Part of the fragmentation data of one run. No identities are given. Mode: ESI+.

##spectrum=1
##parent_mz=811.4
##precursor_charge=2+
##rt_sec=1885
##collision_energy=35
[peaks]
1) 666.5: 2305
2) 680.1: 10000
3) 680.9: 2153
4) 723.0: 2068
5) 736.2: 7017
6) 736.8: 7524
7) 737.4: 2305
8) 788.1: 2324
9) 1164.5: 2632
10) 1165.5: 2510

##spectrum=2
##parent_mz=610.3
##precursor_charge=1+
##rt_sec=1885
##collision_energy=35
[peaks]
1) 195.1: 1583
2) 236.2: 977
3) 365.2: 1486
4) 368.1: 1107
5) 397.2: 10000
6) 398.2: 2382
7) 436.2: 1144
8) 448.2: 9624
9) 449.2: 2256
10) 577.2: 2365

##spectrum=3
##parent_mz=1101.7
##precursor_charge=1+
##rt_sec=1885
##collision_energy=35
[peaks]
1) 339.3: 585
2) 485.3: 1727
3) 486.3: 756
4) 607.3: 1058
5) 647.2: 2996
6) 665.2: 10000
7) 891.2: 478
8) 892.3: 715
9) 1043.3: 1802
10) 1083.5: 2482

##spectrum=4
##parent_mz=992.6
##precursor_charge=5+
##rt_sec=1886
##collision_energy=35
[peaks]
1) 764.5: 6133
2) 821.1: 5112
3) 944.5: 4690
4) 949.2: 4998
5) 1048.4: 9956
6) 1104.5: 6270
7) 1105.1: 10000
8) 1107.4: 6489
9) 1274.1: 7788
10) 1376.4: 6812

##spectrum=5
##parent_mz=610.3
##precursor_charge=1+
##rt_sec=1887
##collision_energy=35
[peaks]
1) 195.1: 1847
2) 365.2: 1483
3) 368.2: 1100
4) 397.2: 10000
5) 398.2: 2478
6) 436.1: 1306
7) 448.2: 9810
8) 449.2: 2360
9) 577.2: 2474
10) 578.3: 958

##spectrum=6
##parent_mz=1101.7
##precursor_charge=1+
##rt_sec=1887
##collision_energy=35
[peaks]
1) 339.1: 569
2) 485.2: 1833
3) 486.2: 709
4) 504.3: 560
5) 607.3: 1582
6) 647.4: 2900
7) 665.2: 10000
8) 892.4: 500
9) 1043.4: 2087
10) 1083.5: 1953

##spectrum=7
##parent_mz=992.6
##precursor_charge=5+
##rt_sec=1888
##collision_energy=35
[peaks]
1) 700.5: 6768
2) 764.6: 5815
3) 821.0: 6162
4) 944.8: 5449
5) 949.2: 6602
6) 1048.2: 9897
7) 1104.5: 8301
8) 1105.2: 10000
9) 1273.9: 6558
10) 1376.8: 5366

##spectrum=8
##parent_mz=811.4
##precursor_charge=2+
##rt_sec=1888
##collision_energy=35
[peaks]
1) 665.9: 1410
2) 666.6: 1407
3) 679.8: 3582
4) 680.5: 3813
5) 722.7: 1820
6) 736.5: 10000
7) 737.4: 1884
8) 788.1: 1852
9) 1164.5: 1969
10) 1165.5: 1746

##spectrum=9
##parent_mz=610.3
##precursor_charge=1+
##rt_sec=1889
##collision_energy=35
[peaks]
1) 195.1: 1869
2) 365.3: 1440
3) 368.2: 1114
4) 397.2: 10000
5) 398.2: 2286
6) 436.1: 1212
7) 448.2: 9985
8) 449.2: 2335
9) 577.2: 2192
10) 578.3: 892

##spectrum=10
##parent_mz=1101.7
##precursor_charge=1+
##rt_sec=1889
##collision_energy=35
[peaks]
1) 339.2: 697
2) 485.3: 2031
3) 486.3: 775
4) 504.3: 468
5) 607.2: 1167
6) 647.3: 2537
7) 665.2: 10000
8) 892.4: 612
9) 1043.3: 1908
10) 1083.6: 2429

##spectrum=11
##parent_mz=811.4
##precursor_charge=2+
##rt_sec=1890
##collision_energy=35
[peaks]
1) 665.8: 1224
2) 666.5: 1549
3) 680.0: 6992
4) 681.0: 1202
5) 723.0: 1222
6) 736.5: 10000
7) 737.4: 2076
8) 788.5: 1104
9) 1164.4: 2036
10) 1165.4: 1490

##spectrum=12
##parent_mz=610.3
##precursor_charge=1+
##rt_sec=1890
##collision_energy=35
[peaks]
1) 195.1: 1832
2) 236.1: 930
3) 365.2: 1394
4) 368.1: 1113
5) 397.2: 9243
6) 398.2: 2185
7) 436.1: 1254
8) 448.2: 10000
9) 449.2: 2025
10) 577.2: 2397

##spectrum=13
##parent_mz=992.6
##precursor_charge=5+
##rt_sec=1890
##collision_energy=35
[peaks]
1) 700.5: 4629
2) 764.4: 5664
3) 949.4: 5347
4) 1048.2: 7998
5) 1104.7: 10000
6) 1105.6: 3516
7) 1107.1: 4478
8) 1235.7: 4231
9) 1273.9: 4592
10) 1376.4: 3491

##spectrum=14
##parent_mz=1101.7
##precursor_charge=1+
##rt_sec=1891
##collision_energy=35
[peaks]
1) 339.2: 613
2) 485.2: 1744
3) 486.2: 843
4) 504.3: 663
5) 607.3: 1071
6) 647.3: 2883
7) 665.2: 10000
8) 892.4: 619
9) 1043.4: 2244
10) 1083.5: 2125

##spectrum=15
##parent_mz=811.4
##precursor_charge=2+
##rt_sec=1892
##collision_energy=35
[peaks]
1) 665.7: 1070
2) 666.5: 1559
3) 680.0: 6079
4) 680.9: 1277
5) 736.6: 10000
6) 737.5: 1691
7) 788.6: 950
8) 1065.4: 1032
9) 1164.5: 1909
10) 1165.5: 1595

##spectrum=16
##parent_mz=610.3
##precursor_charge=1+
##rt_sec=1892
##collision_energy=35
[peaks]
1) 195.1: 1746
2) 236.2: 889
3) 365.2: 1375
4) 368.1: 1135
5) 397.2: 9448
6) 398.2: 2507
7) 436.1: 1321
8) 448.2: 10000
9) 449.2: 2277
10) 577.2: 2290

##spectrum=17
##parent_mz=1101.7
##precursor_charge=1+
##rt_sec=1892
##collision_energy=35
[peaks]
1) 339.3: 479
2) 485.3: 1698
3) 486.2: 735
4) 607.3: 914
5) 647.3: 2632
6) 665.2: 10000
7) 891.3: 438
8) 892.2: 770
9) 1043.5: 1711
10) 1083.5: 1855

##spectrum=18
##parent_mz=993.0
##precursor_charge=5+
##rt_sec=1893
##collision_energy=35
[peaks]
1) 764.5: 3855
2) 821.1: 3728
3) 934.5: 2249
4) 944.7: 2668
5) 1048.1: 5337
6) 1104.8: 10000
7) 1107.1: 6836
8) 1114.4: 2343
9) 1273.7: 2988
10) 1376.4: 4241

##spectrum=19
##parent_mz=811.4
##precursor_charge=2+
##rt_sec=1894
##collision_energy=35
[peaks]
1) 666.3: 1556
2) 680.1: 7222
3) 681.0: 1649
4) 722.7: 1809
5) 736.6: 10000
6) 737.4: 2183
7) 788.5: 1716
8) 1164.5: 1576
9) 1165.5: 1686
10) 1222.4: 1116

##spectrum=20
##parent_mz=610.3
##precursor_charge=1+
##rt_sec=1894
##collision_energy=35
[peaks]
1) 195.1: 1631
2) 236.2: 941
3) 365.2: 1429
4) 368.2: 1009
5) 397.3: 9502
6) 398.3: 2327
7) 436.1: 1130
8) 448.2: 10000
9) 449.3: 2151
10) 577.2: 2273

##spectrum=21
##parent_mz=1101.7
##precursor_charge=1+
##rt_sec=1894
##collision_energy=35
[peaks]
1) 339.2: 652
2) 485.3: 1849
3) 486.3: 916
4) 607.3: 1594
5) 647.2: 2856
6) 665.3: 10000
7) 891.5: 539
8) 892.3: 502
9) 1043.3: 2273
10) 1083.5: 2776

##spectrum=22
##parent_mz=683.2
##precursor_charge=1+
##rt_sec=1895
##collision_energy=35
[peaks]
1) 260.2: 367
2) 298.1: 512
3) 315.1: 652
4) 316.1: 498
5) 331.1: 10000
6) 353.0: 305

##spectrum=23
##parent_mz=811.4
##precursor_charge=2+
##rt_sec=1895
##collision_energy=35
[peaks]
1) 666.1: 2177
2) 680.1: 7217
3) 723.0: 1152
4) 727.8: 1016
5) 736.6: 10000
6) 737.4: 2080
7) 788.1: 1295
8) 1164.4: 1780
9) 1165.5: 1677
10) 1222.5: 1036

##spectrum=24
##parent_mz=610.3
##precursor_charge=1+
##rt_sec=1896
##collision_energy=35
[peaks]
1) 195.1: 1667
2) 365.2: 1080
3) 368.2: 1263
4) 397.2: 10000
5) 398.2: 2715
6) 436.2: 1072
7) 448.2: 9722
8) 449.3: 2625
9) 577.2: 2178
10) 578.3: 841

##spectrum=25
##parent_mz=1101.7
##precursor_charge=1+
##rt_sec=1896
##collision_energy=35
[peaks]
1) 339.1: 620
2) 485.2: 1355
3) 486.3: 726
4) 504.2: 629
5) 607.3: 859
6) 632.2: 538
7) 647.3: 2983
8) 665.2: 10000
9) 1043.3: 2290
10) 1083.6: 2195

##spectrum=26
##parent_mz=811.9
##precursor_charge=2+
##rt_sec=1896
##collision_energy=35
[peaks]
1) 666.2: 1603
2) 667.0: 944
3) 679.9: 1692
4) 680.6: 4866
5) 722.8: 1282
6) 737.0: 10000
7) 788.3: 1072
8) 789.0: 870
9) 1165.5: 1759
10) 1222.4: 991

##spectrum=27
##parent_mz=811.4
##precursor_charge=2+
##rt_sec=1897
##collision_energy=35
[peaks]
1) 666.1: 2505
2) 679.7: 3298
3) 680.4: 4539
4) 722.4: 1422
5) 723.0: 1055
6) 736.5: 10000
7) 737.4: 1368
8) 787.9: 1321
9) 1164.4: 2084
10) 1165.4: 1510

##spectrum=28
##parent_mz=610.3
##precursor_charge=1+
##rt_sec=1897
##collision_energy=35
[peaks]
1) 195.1: 1934
2) 236.2: 896
3) 365.2: 1349
4) 368.2: 1003
5) 397.2: 9595
6) 398.2: 2430
7) 436.2: 1210
8) 448.2: 10000
9) 449.2: 2421
10) 577.2: 2347

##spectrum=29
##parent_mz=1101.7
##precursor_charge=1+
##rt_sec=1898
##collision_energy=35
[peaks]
1) 339.1: 528
2) 485.3: 1409
3) 486.3: 834
4) 504.3: 550
5) 607.2: 850
6) 647.2: 2188
7) 665.2: 10000
8) 892.3: 680
9) 1043.3: 1963
10) 1083.6: 1705

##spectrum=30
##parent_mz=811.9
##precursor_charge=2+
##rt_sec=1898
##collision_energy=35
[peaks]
1) 666.5: 2283
2) 680.3: 7163
3) 681.0: 2383
4) 723.0: 2404
5) 736.7: 10000
6) 737.4: 4666
7) 788.2: 1499
8) 793.6: 1097
9) 1165.4: 2435
10) 1222.5: 1237

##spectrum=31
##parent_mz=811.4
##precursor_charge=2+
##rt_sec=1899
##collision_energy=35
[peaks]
1) 666.1: 2747
2) 680.1: 8413
3) 680.9: 2246
4) 722.7: 2294
5) 736.4: 4844
6) 737.0: 10000
7) 788.2: 1511
8) 1164.4: 1932
9) 1165.5: 2590
10) 1222.4: 1646

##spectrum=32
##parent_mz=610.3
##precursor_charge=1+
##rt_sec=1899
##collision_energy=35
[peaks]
1) 195.1: 1803
2) 236.2: 978
3) 365.2: 1387
4) 368.2: 1060
5) 397.2: 9858
6) 398.3: 2319
7) 436.1: 1406
8) 448.2: 10000
9) 449.3: 2264
10) 577.2: 2179

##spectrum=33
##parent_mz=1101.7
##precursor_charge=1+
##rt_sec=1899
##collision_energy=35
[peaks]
1) 339.1: 439
2) 485.3: 1439
3) 486.2: 986
4) 504.3: 573
5) 607.3: 800
6) 647.2: 2224
7) 665.3: 10000
8) 892.3: 534
9) 1043.4: 1871
10) 1083.5: 2338

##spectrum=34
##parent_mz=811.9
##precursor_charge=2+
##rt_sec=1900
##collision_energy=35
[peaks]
1) 666.2: 1919
2) 666.9: 1200
3) 680.2: 7148
4) 680.9: 3411
5) 722.8: 1526
6) 723.5: 1162
7) 736.7: 10000
8) 737.5: 5034
9) 788.3: 1497
10) 1165.4: 2634

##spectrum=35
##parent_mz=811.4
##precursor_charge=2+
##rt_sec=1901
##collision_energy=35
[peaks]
1) 666.1: 3596
2) 680.0: 8955
3) 681.0: 1647
4) 722.6: 1498
5) 736.3: 7095
6) 737.1: 10000
7) 788.1: 2280
8) 1065.4: 1570
9) 1164.5: 2522
10) 1165.5: 2025

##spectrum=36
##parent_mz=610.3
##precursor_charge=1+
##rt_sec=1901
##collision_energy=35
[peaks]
1) 195.2: 1821
2) 236.2: 828
3) 365.3: 1472
4) 368.2: 929
5) 397.2: 9170
6) 398.3: 2202
7) 436.1: 1334
8) 448.2: 10000
9) 449.2: 1996
10) 577.2: 2321

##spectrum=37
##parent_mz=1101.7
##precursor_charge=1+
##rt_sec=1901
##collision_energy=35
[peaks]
1) 339.1: 704
2) 485.3: 1283
3) 486.3: 842
4) 504.2: 503
5) 607.2: 1094
6) 647.2: 2629
7) 665.2: 10000
8) 891.4: 531
9) 1043.4: 1921
10) 1083.4: 1862

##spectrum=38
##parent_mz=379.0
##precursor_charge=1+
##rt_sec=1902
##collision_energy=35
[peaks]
1) 310.0: 5381
2) 311.0: 10000

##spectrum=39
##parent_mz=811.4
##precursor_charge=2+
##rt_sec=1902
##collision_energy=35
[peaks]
1) 666.1: 2659
2) 680.0: 7246
3) 680.9: 1495
4) 722.4: 1080
5) 736.5: 10000
6) 737.4: 2455
7) 1065.4: 1102
8) 1164.4: 2036
9) 1165.4: 1543
10) 1221.5: 1035

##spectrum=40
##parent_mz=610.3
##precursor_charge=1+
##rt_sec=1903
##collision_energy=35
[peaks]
1) 195.1: 1724
2) 365.2: 1316
3) 368.2: 1172
4) 397.2: 9385
5) 398.2: 2593
6) 436.1: 1262
7) 448.1: 10000
8) 449.3: 2500
9) 577.2: 2169
10) 578.3: 1000

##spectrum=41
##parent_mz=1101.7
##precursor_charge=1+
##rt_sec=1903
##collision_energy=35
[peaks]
1) 339.2: 500
2) 485.3: 1407
3) 486.3: 953
4) 504.2: 629
5) 607.2: 1154
6) 647.3: 2996
7) 665.2: 10000
8) 892.3: 649
9) 1043.3: 1963
10) 1083.6: 2068

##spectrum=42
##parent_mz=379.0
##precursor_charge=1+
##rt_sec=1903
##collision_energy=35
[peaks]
1) 310.0: 10000
2) 311.0: 7559

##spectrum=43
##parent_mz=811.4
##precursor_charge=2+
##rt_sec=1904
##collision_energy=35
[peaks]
1) 666.1: 2598
2) 680.0: 7007
3) 681.1: 1265
4) 736.5: 10000
5) 737.5: 2235
6) 788.0: 2234
7) 1164.5: 1931
8) 1165.5: 1337
9) 1221.5: 1166
10) 1222.4: 1072

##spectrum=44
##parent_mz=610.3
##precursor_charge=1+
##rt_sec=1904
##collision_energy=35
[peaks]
1) 195.1: 1788
2) 236.1: 914
3) 365.2: 1271
4) 368.2: 1011
5) 397.2: 9443
6) 398.2: 2240
7) 436.1: 1382
8) 448.2: 10000
9) 449.2: 2108
10) 577.2: 2349

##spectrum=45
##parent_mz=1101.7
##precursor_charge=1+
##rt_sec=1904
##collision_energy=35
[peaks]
1) 339.1: 784
2) 485.2: 1536
3) 486.3: 920
4) 504.2: 663
5) 607.2: 948
6) 647.2: 2771
7) 664.7: 698
8) 665.3: 10000
9) 1043.3: 1840
10) 1083.5: 2372

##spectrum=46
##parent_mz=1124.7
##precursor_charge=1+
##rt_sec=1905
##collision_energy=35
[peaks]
1) 863.5: 400
2) 994.5: 647
3) 995.5: 928
4) 1037.6: 486
5) 1038.5: 545
6) 1065.6: 7266
7) 1066.5: 10000
8) 1067.6: 690
9) 1105.6: 1572
10) 1106.6: 2612

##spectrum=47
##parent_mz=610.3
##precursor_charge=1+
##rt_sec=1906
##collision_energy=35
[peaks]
1) 195.1: 1859
2) 236.2: 998
3) 365.2: 1497
4) 368.2: 1207
5) 397.2: 9990
6) 398.2: 2311
7) 436.1: 1377
8) 448.1: 10000
9) 449.2: 2247
10) 577.2: 2312

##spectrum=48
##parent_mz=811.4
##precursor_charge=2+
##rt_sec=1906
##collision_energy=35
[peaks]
1) 665.8: 1054
2) 666.5: 1499
3) 680.1: 6699
4) 681.0: 1136
5) 722.7: 1819
6) 736.6: 10000
7) 737.4: 2399
8) 788.1: 1674
9) 1164.4: 2119
10) 1165.4: 1665

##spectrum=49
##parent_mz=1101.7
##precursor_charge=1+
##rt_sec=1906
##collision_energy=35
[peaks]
1) 339.2: 659
2) 485.3: 1453
3) 486.2: 800
4) 504.3: 579
5) 607.3: 931
6) 632.2: 469
7) 647.3: 2323
8) 665.3: 10000
9) 1043.3: 1732
10) 1083.5: 2489

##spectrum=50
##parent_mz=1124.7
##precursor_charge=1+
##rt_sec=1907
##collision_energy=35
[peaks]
1) 864.4: 358
2) 994.7: 367
3) 995.5: 704
4) 1038.6: 677
5) 1065.7: 2905
6) 1066.6: 10000
7) 1067.7: 730
8) 1096.6: 319
9) 1105.8: 544
10) 1106.6: 2795

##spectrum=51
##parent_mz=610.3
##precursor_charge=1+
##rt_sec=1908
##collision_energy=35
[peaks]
1) 195.1: 1742
2) 236.2: 1008
3) 365.2: 1354
4) 368.2: 1240
5) 397.2: 9663
6) 398.3: 2632
7) 436.1: 1309
8) 448.1: 10000
9) 449.2: 2639
10) 577.2: 2386

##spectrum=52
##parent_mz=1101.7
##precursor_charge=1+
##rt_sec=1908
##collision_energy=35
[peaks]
1) 339.2: 582
2) 485.3: 1365
3) 486.3: 720
4) 607.1: 911
5) 647.3: 3315
6) 665.3: 10000
7) 891.4: 470
8) 892.3: 619
9) 1043.3: 1448
10) 1083.5: 2681

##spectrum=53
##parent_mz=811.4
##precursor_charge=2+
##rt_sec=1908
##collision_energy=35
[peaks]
1) 666.1: 2378
2) 679.7: 3325
3) 680.4: 5454
4) 722.7: 1973
5) 736.6: 10000
6) 737.4: 1624
7) 788.5: 1047
8) 1164.4: 1951
9) 1165.4: 1744
10) 1222.5: 1079

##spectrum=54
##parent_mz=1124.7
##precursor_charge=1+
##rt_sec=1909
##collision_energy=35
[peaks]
1) 863.4: 373
2) 994.6: 494
3) 995.5: 891
4) 1038.6: 631
5) 1065.5: 5005
6) 1066.5: 10000
7) 1067.6: 792
8) 1096.6: 324
9) 1105.6: 1049
10) 1106.6: 2764

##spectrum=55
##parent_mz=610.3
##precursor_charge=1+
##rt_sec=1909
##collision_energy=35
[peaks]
1) 195.2: 1829
2) 236.2: 1042
3) 365.2: 1477
4) 368.2: 1069
5) 397.2: 9907
6) 398.2: 2705
7) 436.1: 1295
8) 448.1: 10000
9) 449.2: 2610
10) 577.3: 2390

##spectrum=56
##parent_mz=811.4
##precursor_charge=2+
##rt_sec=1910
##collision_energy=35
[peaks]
1) 666.1: 2390
2) 680.1: 7720
3) 680.9: 1410
4) 722.7: 1912
5) 736.6: 10000
6) 737.4: 2372
7) 788.5: 1432
8) 1164.4: 1522
9) 1165.4: 2168
10) 1221.5: 1102

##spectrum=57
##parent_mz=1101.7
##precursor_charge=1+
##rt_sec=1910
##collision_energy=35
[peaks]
1) 339.1: 645
2) 485.2: 1448
3) 486.2: 975
4) 504.2: 616
5) 607.3: 1038
6) 647.3: 2646
7) 665.2: 10000
8) 891.4: 474
9) 1043.3: 1913
10) 1083.5: 2313

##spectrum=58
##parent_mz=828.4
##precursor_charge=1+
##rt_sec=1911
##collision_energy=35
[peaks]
1) 325.1: 10000
2) 469.3: 7466
3) 486.5: 5796
4) 633.2: 6172
5) 696.5: 6333
6) 700.1: 4888
7) 701.3: 6880
8) 737.0: 5601
9) 753.1: 5034
10) 764.3: 4829

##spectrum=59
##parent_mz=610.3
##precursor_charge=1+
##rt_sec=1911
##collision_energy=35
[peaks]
1) 195.1: 1730
2) 365.2: 1703
3) 368.1: 1005
4) 397.2: 10000
5) 398.3: 2466
6) 436.1: 1315
7) 448.2: 9800
8) 449.2: 2306
9) 577.2: 2406
10) 578.2: 992

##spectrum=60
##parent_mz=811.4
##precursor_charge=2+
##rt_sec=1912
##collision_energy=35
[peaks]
1) 666.1: 3462
2) 680.1: 10000
3) 680.8: 2013
4) 722.6: 2605
5) 736.2: 6567
6) 737.0: 9565
7) 788.1: 2969
8) 1164.4: 3079
9) 1165.4: 2294
10) 1221.5: 1512

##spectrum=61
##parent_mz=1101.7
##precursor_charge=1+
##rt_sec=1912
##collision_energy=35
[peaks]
1) 485.3: 1591
2) 486.4: 638
3) 607.2: 1103
4) 632.3: 369
5) 647.2: 2795
6) 665.3: 10000
7) 891.3: 377
8) 892.3: 629
9) 1043.4: 2458
10) 1083.5: 2360

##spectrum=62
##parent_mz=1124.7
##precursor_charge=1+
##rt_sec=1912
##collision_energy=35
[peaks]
1) 994.5: 770
2) 995.5: 867
3) 1037.6: 425
4) 1038.5: 561
5) 1065.6: 7104
6) 1066.5: 10000
7) 1067.6: 581
8) 1096.6: 339
9) 1105.6: 1652
10) 1106.5: 2556

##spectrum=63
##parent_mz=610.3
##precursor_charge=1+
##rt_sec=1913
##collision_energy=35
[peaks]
1) 195.1: 1829
2) 236.2: 861
3) 365.2: 1360
4) 368.1: 1237
5) 397.2: 9321
6) 398.2: 2434
7) 436.1: 1053
8) 448.2: 10000
9) 449.2: 2404
10) 577.2: 2094

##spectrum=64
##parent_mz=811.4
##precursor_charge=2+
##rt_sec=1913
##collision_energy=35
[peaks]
1) 666.0: 2111
2) 679.8: 3535
3) 680.4: 4875
4) 723.0: 1394
5) 736.5: 10000
6) 737.4: 2405
7) 788.0: 1553
8) 1164.5: 1915
9) 1165.4: 1484
10) 1222.5: 1053

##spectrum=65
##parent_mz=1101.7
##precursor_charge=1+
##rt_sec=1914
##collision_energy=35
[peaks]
1) 485.2: 1746
2) 486.2: 996
3) 504.2: 748
4) 607.3: 1133
5) 647.4: 2747
6) 664.7: 789
7) 665.3: 10000
8) 970.5: 507
9) 1043.3: 1844
10) 1083.5: 2920

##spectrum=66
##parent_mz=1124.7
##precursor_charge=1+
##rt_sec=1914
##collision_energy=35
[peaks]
1) 863.4: 469
2) 994.6: 782
3) 995.5: 825
4) 1037.6: 602
5) 1038.6: 576
6) 1065.6: 8413
7) 1066.6: 10000
8) 1067.6: 551
9) 1105.5: 2009
10) 1106.6: 2812

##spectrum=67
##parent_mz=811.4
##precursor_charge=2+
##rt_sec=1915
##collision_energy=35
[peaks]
1) 666.1: 2245
2) 680.1: 6343
3) 681.0: 1344
4) 722.7: 1953
5) 736.6: 10000
6) 737.4: 2306
7) 788.2: 1597
8) 793.4: 1146
9) 1164.4: 1875
10) 1165.4: 1686

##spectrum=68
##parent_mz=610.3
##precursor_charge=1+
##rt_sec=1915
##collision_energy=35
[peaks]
1) 195.2: 1774
2) 236.2: 876
3) 365.2: 1387
4) 368.2: 993
5) 397.2: 9644
6) 398.2: 2229
7) 436.2: 1320
8) 448.2: 10000
9) 449.2: 2295
10) 577.2: 2477

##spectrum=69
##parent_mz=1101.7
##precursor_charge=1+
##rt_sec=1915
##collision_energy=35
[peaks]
1) 339.2: 640
2) 485.3: 1274
3) 486.2: 891
4) 504.2: 667
5) 607.1: 1022
6) 647.3: 2666
7) 665.2: 10000
8) 892.3: 607
9) 1043.3: 1753
10) 1083.5: 2495

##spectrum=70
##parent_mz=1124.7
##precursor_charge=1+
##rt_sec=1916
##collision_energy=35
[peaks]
1) 864.4: 340
2) 994.5: 420
3) 995.5: 836
4) 1038.6: 519
5) 1065.6: 3945
6) 1066.5: 10000
7) 1067.6: 716
8) 1096.6: 379
9) 1105.7: 1160
10) 1106.6: 2568

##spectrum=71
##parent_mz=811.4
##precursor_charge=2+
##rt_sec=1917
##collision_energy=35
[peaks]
1) 666.1: 2151
2) 680.1: 6851
3) 681.0: 1487
4) 722.7: 1931
5) 736.6: 10000
6) 737.4: 1816
7) 788.1: 1537
8) 1164.5: 1549
9) 1165.5: 1704
10) 1222.5: 810

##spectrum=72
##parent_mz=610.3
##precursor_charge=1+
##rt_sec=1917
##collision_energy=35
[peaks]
1) 195.1: 1791
2) 236.1: 921
3) 365.2: 1248
4) 368.2: 1235
5) 397.2: 9453
6) 398.3: 2333
7) 436.1: 1310
8) 448.2: 10000
9) 449.2: 2383
10) 577.2: 2378

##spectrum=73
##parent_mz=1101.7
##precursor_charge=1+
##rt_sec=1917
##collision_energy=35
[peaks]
1) 339.2: 591
2) 485.3: 1426
3) 486.2: 770
4) 607.3: 1338
5) 647.3: 2834
6) 665.2: 10000
7) 891.4: 494
8) 892.4: 602
9) 1043.3: 1836
10) 1083.6: 1957

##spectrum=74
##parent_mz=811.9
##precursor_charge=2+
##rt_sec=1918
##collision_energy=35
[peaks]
1) 666.3: 2233
2) 680.2: 6514
3) 680.9: 3301
4) 722.8: 1768
5) 736.7: 10000
6) 737.5: 5991
7) 788.3: 1270
8) 1164.4: 1198
9) 1165.4: 2495
10) 1222.5: 1326

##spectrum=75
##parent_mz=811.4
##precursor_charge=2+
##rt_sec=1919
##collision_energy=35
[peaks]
1) 666.0: 2194
2) 679.7: 3574
3) 680.4: 4353
4) 722.6: 1680
5) 736.6: 10000
6) 737.4: 1398
7) 788.1: 1763
8) 1164.5: 2094
9) 1165.5: 1458
10) 1221.5: 936

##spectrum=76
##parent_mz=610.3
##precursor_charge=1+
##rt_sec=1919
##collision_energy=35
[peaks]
1) 195.1: 1865
2) 236.1: 1005
3) 365.2: 1338
4) 368.2: 1093
5) 397.2: 9077
6) 398.3: 2467
7) 436.2: 1052
8) 448.2: 10000
9) 449.2: 2052
10) 577.2: 2107

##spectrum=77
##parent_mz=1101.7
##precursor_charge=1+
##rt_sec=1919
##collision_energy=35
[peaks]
1) 339.1: 680
2) 485.2: 1550
3) 486.3: 892
4) 504.2: 561
5) 607.2: 953
6) 647.3: 2408
7) 665.3: 10000
8) 892.4: 566
9) 1043.3: 1797
10) 1083.4: 2333

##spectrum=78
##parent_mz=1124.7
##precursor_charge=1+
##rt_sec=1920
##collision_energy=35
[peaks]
1) 864.4: 397
2) 994.5: 303
3) 995.5: 764
4) 1038.6: 659
5) 1065.7: 3757
6) 1066.6: 10000
7) 1067.5: 623
8) 1096.6: 302
9) 1105.6: 743
10) 1106.6: 2776

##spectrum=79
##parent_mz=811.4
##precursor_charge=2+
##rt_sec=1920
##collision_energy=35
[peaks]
1) 666.1: 2236
2) 679.8: 2620
3) 680.4: 5659
4) 722.7: 1799
5) 736.7: 10000
6) 737.4: 2098
7) 788.1: 1842
8) 1164.5: 1541
9) 1165.5: 1815
10) 1222.5: 890

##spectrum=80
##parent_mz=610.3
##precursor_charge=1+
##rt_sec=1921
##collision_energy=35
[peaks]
1) 195.1: 1908
2) 236.2: 1053
3) 365.2: 1338
4) 368.2: 1072
5) 397.2: 9712
6) 398.2: 2571
7) 436.1: 1573
8) 448.2: 10000
9) 449.3: 2159
10) 577.2: 2405

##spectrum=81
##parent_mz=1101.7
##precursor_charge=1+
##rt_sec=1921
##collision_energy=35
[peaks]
1) 339.1: 671
2) 485.3: 1205
3) 486.3: 731
4) 607.3: 992
5) 632.3: 524
6) 647.3: 2446
7) 665.3: 10000
8) 988.4: 578
9) 1043.4: 1882
10) 1083.5: 2150

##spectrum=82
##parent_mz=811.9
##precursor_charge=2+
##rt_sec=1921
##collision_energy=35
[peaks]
1) 666.2: 1917
2) 666.9: 1149
3) 680.2: 5728
4) 680.9: 2778
5) 722.9: 2177
6) 736.4: 2617
7) 737.1: 10000
8) 788.5: 1897
9) 1165.4: 2322
10) 1222.5: 1140

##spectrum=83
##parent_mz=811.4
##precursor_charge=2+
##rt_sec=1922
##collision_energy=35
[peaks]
1) 666.2: 2360
2) 680.1: 7363
3) 681.0: 1497
4) 722.7: 2083
5) 728.0: 972
6) 736.6: 10000
7) 737.4: 2820
8) 788.2: 1641
9) 1164.4: 1794
10) 1165.5: 1892

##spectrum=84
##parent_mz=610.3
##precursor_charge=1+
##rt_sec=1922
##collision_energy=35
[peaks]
1) 195.1: 1729
2) 236.2: 861
3) 365.2: 1295
4) 368.2: 972
5) 397.2: 9575
6) 398.2: 2399
7) 436.2: 1407
8) 448.2: 10000
9) 449.2: 2073
10) 577.2: 2101

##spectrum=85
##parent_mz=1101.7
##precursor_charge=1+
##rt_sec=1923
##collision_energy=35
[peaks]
1) 339.2: 714
2) 485.2: 1450
3) 486.1: 904
4) 504.3: 678
5) 607.2: 821
6) 647.3: 2664
7) 665.3: 10000
8) 892.3: 559
9) 1043.3: 2251
10) 1083.5: 2120

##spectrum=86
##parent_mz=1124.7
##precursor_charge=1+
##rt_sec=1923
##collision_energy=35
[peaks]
1) 864.5: 391
2) 995.5: 908
3) 1038.5: 689
4) 1065.7: 2703
5) 1066.6: 10000
6) 1067.5: 999
7) 1096.7: 337
8) 1105.7: 570
9) 1106.6: 2839

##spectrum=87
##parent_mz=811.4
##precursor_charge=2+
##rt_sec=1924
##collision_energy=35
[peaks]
1) 666.0: 3538
2) 680.0: 9302
3) 680.9: 1857
4) 722.4: 1416
5) 723.1: 1560
6) 736.3: 6099
7) 736.9: 10000
8) 788.2: 2068
9) 1164.5: 3081
10) 1165.5: 2272

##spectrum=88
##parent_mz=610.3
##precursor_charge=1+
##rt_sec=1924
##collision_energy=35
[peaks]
1) 195.1: 1538
2) 236.1: 833
3) 365.2: 1321
4) 368.2: 946
5) 397.2: 9497
6) 398.2: 2452
7) 436.2: 1104
8) 448.2: 10000
9) 449.2: 2209
10) 577.2: 2283

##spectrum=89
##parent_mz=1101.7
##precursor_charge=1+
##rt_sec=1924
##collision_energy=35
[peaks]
1) 339.1: 629
2) 485.2: 1393
3) 486.2: 762
4) 607.3: 974
5) 647.3: 2703
6) 665.3: 10000
7) 892.4: 728
8) 988.4: 460
9) 1043.3: 1681
10) 1083.5: 2059

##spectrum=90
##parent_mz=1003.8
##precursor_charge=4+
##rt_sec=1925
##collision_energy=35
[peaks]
1) 865.8: 2944
2) 871.5: 3596
3) 907.0: 6406
4) 957.3: 6392
5) 1049.8: 2991
6) 1100.6: 2925
7) 1141.7: 5957
8) 1170.1: 10000
9) 1205.7: 3726
10) 1241.2: 3816

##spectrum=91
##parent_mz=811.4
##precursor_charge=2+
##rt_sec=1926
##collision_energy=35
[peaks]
1) 665.8: 2227
2) 666.5: 2289
3) 679.7: 5640
4) 680.5: 7866
5) 722.6: 3125
6) 736.3: 8623
7) 737.0: 10000
8) 788.0: 2791
9) 1164.4: 3420
10) 1165.5: 2354

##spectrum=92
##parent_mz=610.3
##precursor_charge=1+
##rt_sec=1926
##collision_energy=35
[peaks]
1) 195.1: 1583
2) 236.1: 986
3) 365.2: 1371
4) 368.2: 930
5) 397.2: 9287
6) 398.2: 2520
7) 436.1: 1395
8) 448.2: 10000
9) 449.2: 2278
10) 577.2: 2122

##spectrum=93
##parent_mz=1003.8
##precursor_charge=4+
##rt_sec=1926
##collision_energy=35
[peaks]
1) 837.4: 3423
2) 907.2: 7910
3) 943.9: 3745
4) 957.4: 10000
5) 958.1: 4617
6) 1050.1: 4336
7) 1063.5: 6348
8) 1141.8: 9409
9) 1169.9: 9795
10) 1170.6: 7124

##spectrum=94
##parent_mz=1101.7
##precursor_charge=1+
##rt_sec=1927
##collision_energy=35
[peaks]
1) 485.4: 1840
2) 486.3: 1144
3) 504.2: 757
4) 607.3: 1348
5) 647.2: 2959
6) 665.2: 10000
7) 891.3: 669
8) 892.3: 789
9) 1043.2: 2145
10) 1083.5: 2808

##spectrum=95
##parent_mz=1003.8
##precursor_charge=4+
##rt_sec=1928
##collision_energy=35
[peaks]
1) 894.4: 7109
2) 906.9: 7388
3) 956.8: 8545
4) 1100.5: 8696
5) 1113.1: 7715
6) 1118.1: 6758
7) 1169.8: 10000
8) 1170.6: 7681
9) 1206.1: 7163
10) 1210.1: 6855

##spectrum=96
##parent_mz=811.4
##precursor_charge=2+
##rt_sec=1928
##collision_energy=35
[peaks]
1) 666.1: 1754
2) 679.7: 3308
3) 680.4: 3694
4) 722.6: 1562
5) 736.5: 10000
6) 737.4: 1211
7) 788.0: 1371
8) 1065.4: 851
9) 1164.5: 1729
10) 1165.5: 1311

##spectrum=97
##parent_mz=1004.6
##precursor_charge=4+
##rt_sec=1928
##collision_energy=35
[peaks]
1) 871.6: 4666
2) 944.0: 3694
3) 957.6: 10000
4) 1050.1: 3684
5) 1063.7: 4263
6) 1141.4: 2480
7) 1142.2: 2625
8) 1170.2: 7017
9) 1206.3: 2192
10) 1241.7: 2817

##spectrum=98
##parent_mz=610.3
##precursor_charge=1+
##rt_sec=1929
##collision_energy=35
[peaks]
1) 195.1: 1667
2) 236.1: 947
3) 365.2: 1462
4) 368.1: 1146
5) 397.2: 9873
6) 398.2: 2421
7) 436.1: 1282
8) 448.2: 10000
9) 449.3: 2111
10) 577.2: 2344

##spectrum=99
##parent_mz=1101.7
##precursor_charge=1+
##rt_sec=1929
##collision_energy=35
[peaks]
1) 339.0: 602
2) 485.3: 1561
3) 486.2: 869
4) 504.2: 655
5) 607.3: 1057
6) 647.2: 2422
7) 665.3: 10000
8) 891.5: 510
9) 1043.3: 1868
10) 1083.5: 2460

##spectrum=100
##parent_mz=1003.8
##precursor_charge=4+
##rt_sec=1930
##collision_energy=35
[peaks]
1) 871.3: 4387
2) 906.9: 5200
3) 943.9: 2632
4) 957.5: 6694
5) 1049.9: 2708
6) 1063.7: 4312
7) 1141.5: 4475
8) 1170.1: 10000
9) 1241.2: 3245
10) 1242.0: 3125

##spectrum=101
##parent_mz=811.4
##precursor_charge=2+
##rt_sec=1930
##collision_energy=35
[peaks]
1) 666.0: 2214
2) 679.7: 3762
3) 680.4: 4348
4) 722.6: 1852
5) 736.6: 10000
6) 737.5: 1743
7) 788.1: 1783
8) 1164.4: 2280
9) 1165.4: 1329
10) 1221.5: 1108

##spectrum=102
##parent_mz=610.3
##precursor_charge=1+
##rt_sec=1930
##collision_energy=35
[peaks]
1) 195.2: 1841
2) 236.2: 839
3) 365.2: 1464
4) 368.2: 1122
5) 397.3: 10000
6) 398.3: 2396
7) 436.1: 1183
8) 448.2: 9878
9) 449.2: 2168
10) 577.3: 2227

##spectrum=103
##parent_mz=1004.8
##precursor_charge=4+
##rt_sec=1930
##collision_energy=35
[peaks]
1) 907.2: 4949
2) 957.7: 10000
3) 1050.2: 4114
4) 1063.8: 3809
5) 1100.7: 3572
6) 1142.2: 5068
7) 1170.3: 8945
8) 1171.2: 3850
9) 1206.0: 3206
10) 1242.1: 3298

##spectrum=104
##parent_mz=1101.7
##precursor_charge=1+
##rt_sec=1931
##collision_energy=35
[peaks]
1) 339.2: 551
2) 485.3: 1368
3) 486.4: 767
4) 607.2: 1076
5) 647.3: 2710
6) 665.3: 10000
7) 891.4: 529
8) 892.3: 601
9) 1043.3: 1456
10) 1083.6: 2302

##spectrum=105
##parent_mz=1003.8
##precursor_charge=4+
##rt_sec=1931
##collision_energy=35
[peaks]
1) 765.5: 2710
2) 837.4: 4155
3) 871.3: 3853
4) 906.9: 3052
5) 957.4: 10000
6) 1050.3: 5908
7) 1063.5: 2854
8) 1141.4: 4954
9) 1142.2: 2571
10) 1170.1: 8574

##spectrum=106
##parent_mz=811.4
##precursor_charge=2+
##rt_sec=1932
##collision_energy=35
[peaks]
1) 666.0: 2778
2) 679.8: 4028
3) 680.5: 4736
4) 722.6: 2061
5) 736.5: 10000
6) 737.4: 2202
7) 787.8: 1055
8) 788.5: 1571
9) 1164.4: 2103
10) 1165.5: 1649

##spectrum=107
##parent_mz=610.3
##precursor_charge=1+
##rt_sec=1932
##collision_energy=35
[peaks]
1) 195.1: 1772
2) 236.1: 787
3) 365.2: 1521
4) 368.2: 1142
5) 397.2: 9546
6) 398.2: 2267
7) 436.0: 1288
8) 448.1: 10000
9) 449.2: 2180
10) 577.2: 2302

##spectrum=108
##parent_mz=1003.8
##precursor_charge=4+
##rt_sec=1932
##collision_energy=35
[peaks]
1) 725.2: 2493
2) 801.9: 5664
3) 896.0: 3457
4) 975.4: 9375
5) 978.6: 2368
6) 984.8: 2769
7) 985.9: 10000
8) 1072.8: 3550
9) 1091.4: 3193
10) 1300.1: 3840

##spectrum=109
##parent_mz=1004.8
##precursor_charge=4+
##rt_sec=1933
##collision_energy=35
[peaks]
1) 837.5: 4072
2) 871.7: 6108
3) 907.1: 6719
4) 944.1: 4421
5) 957.6: 10000
6) 1050.2: 4307
7) 1063.8: 3918
8) 1100.7: 3899
9) 1141.7: 5425
10) 1170.4: 9351

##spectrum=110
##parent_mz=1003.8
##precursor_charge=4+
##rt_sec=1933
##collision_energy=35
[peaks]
1) 765.4: 3938
2) 866.4: 3394
3) 871.9: 3154
4) 957.5: 8335
5) 1050.0: 6152
6) 1119.9: 3604
7) 1135.9: 3616
8) 1141.7: 3000
9) 1142.7: 3044
10) 1170.3: 10000

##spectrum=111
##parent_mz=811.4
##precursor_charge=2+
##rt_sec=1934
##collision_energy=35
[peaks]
1) 666.1: 2527
2) 679.7: 3779
3) 680.5: 6543
4) 722.6: 2252
5) 736.3: 5664
6) 737.0: 10000
7) 788.1: 2144
8) 1164.4: 1830
9) 1165.5: 1847
10) 1222.5: 1221

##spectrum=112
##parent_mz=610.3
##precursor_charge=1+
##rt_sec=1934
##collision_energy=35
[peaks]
1) 195.1: 1750
2) 236.1: 947
3) 365.2: 1387
4) 368.2: 985
5) 397.2: 10000
6) 398.2: 2397
7) 436.1: 1242
8) 448.2: 9668
9) 449.2: 2389
10) 577.2: 2219

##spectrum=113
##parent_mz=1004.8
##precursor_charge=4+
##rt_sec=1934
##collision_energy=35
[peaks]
1) 837.6: 4106
2) 906.9: 3477
3) 907.6: 3950
4) 957.7: 10000
5) 1050.1: 3679
6) 1063.8: 3672
7) 1142.2: 4602
8) 1170.3: 9727
9) 1171.1: 3726
10) 1241.3: 4265

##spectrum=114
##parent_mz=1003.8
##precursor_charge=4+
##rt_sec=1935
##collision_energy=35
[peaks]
1) 673.1: 3401
2) 722.4: 5347
3) 733.1: 6196
4) 837.5: 10000
5) 907.0: 6631
6) 980.9: 3850
7) 1049.7: 7139
8) 1064.4: 6357
9) 1105.8: 5312
10) 1302.4: 3398

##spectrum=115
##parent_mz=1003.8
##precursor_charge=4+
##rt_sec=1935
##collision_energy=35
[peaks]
1) 737.3: 5244
2) 802.0: 3923
3) 906.9: 3752
4) 943.9: 3904
5) 957.5: 8525
6) 967.1: 4465
7) 1049.9: 3804
8) 1063.8: 7173
9) 1170.1: 10000
10) 1205.3: 4224

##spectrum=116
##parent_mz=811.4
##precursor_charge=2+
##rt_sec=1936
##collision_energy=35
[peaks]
1) 666.1: 2625
2) 680.1: 8384
3) 681.0: 2003
4) 722.6: 2191
5) 736.2: 5625
6) 736.9: 10000
7) 788.1: 2593
8) 1164.4: 2300
9) 1165.5: 1819
10) 1221.5: 1243

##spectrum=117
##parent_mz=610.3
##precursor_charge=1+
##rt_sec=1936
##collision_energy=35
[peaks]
1) 195.1: 1779
2) 236.2: 967
3) 365.3: 1475
4) 368.2: 1290
5) 397.2: 10000
6) 398.2: 2462
7) 436.1: 1279
8) 448.2: 9985
9) 449.3: 2651
10) 577.2: 2460

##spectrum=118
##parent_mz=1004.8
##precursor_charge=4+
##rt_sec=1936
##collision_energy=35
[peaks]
1) 837.5: 4910
2) 871.5: 3455
3) 957.7: 10000
4) 1050.2: 4177
5) 1063.8: 5693
6) 1142.1: 4678
7) 1170.0: 4568
8) 1170.7: 7271
9) 1205.7: 3633
10) 1241.3: 4531

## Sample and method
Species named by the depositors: Spinacia oleracea
Mass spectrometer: LTQ-FT (Thermo Fisher Scientific)
This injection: cultivar: Nihon; treatment: UV cut film; tissue: leaf
